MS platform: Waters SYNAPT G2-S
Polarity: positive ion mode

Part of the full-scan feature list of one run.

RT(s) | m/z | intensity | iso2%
443 | 563.2289 | 1.4e3 | -
443 | 168.0921 | 1.2e3 | -
443 | 189.1272 | 1.2e3 | -
448 | 591.2908 | 1.5e3 | -
448 | 427.3189 | 1.5e3 | -
448 | 407.2920 | 9.4e2 | -
457 | 195.9122 | 7.1e2 | -
461 | 333.2034 | 1.5e3 | -
461 | 404.2538 | 1.5e3 | -
461 | 579.2621 | 1.4e3 | -
461 | 537.2756 | 1.1e3 | -
461 | 275.1614 | 9.2e2 | -
461 | 343.1883 | 7.7e2 | -
464 | 788.5160 | 1.2e3 | -
464 | 815.5310 | 1.1e3 | -
464 | 573.2351 | 8.2e2 | -
469 | 506.3569 | 9.8e2 | -
473 | 319.1877 | 1.5e3 | -
478 | 478.2951 | 1.6e3 | -
478 | 812.6013 | 1.5e3 | -
478 | 399.2129 | 1.5e3 | -
478 | 117.9597 | 1.4e3 | -
478 | 347.1823 | 1.3e3 | -
478 | 763.4545 | 1.0e3 | -
478 | 596.2855 | 1.0e3 | -
478 | 390.9922 | 1.0e3 | -
478 | 579.2713 | 9.7e2 | -
478 | 340.2922 | 8.4e2 | -
478 | 601.5186 | 7.9e2 | -
478 | 796.5626 | 6.9e2 | -
478 | 563.2967 | 6.5e2 | -
481 | 261.1833 | 1.6e3 | -
481 | 463.2794 | 1.5e3 | -
481 | 581.3044 | 1.4e3 | -
481 | 619.2832 | 1.1e3 | -
481 | 527.3112 | 1.0e3 | -
481 | 291.1936 | 8.8e2 | -
481 | 780.5578 | 8.1e2 | -
481 | 191.1428 | 7.3e2 | -
481 | 287.1607 | 7.0e2 | -
